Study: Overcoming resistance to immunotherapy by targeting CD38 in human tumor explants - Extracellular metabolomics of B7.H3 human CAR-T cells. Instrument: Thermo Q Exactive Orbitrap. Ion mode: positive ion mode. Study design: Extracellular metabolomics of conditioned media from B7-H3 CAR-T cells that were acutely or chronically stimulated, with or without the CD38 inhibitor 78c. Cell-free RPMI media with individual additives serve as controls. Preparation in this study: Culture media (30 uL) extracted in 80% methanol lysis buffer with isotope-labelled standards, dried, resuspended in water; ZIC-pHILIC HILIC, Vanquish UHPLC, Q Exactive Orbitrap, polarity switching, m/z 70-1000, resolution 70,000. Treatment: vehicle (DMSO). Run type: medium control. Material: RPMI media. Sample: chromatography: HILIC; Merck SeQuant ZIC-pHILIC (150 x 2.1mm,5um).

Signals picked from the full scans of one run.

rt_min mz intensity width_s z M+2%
6.49 199.064 4.0e5 15 - -
6.51 374.109 1.2e6 10 - -
6.51 275.091 7.6e5 9 - -
6.51 373.113 5.1e5 12 - -
6.51 103.058 4.4e5 32 - -
6.51 282.049 4.0e5 13 - -
6.53 253.080 6.5e5 30 - -
6.53 238.109 5.9e5 16 - -
6.55 266.075 2.3e6 13 1 -
6.55 253.109 1.0e6 10 1 -
6.55 222.097 6.5e5 34 - -
6.55 374.137 4.0e5 10 - -
6.55 151.064 3.6e5 7 - -
6.57 487.179 2.4e6 12 1 -
6.57 204.087 1.4e6 31 - -
6.57 186.076 8.3e5 25 - -
6.57 221.113 7.4e5 18 - -
6.57 263.124 4.6e5 21 - -
6.57 130.061 4.5e5 15 - -
6.57 187.144 3.6e5 68 - -
6.58 178.123 9.8e5 18 - -
6.58 230.103 6.1e5 22 - -
6.58 334.178 3.6e5 10 - -
6.60 90.055 2.2e6 25 - -
6.62 114.092 1.6e6 64 - -
6.62 112.087 1.4e6 6 - -
6.62 228.196 1.1e6 57 1 -
6.62 269.125 8.0e5 25 - -
6.62 302.152 4.2e5 10 - -
6.62 101.071 4.0e5 7 - -
6.62 127.087 3.7e5 7 - -
6.62 131.082 3.6e5 26 - -
6.62 136.087 3.5e5 18 - -
6.64 261.108 1.4e6 20 - -
6.64 160.097 1.1e6 17 - -
6.64 250.092 8.5e5 62 - -
6.64 97.076 6.5e5 3 - -
6.64 189.087 5.9e5 27 - -
6.64 428.205 4.5e5 15 - -
6.64 180.087 3.6e5 36 - -
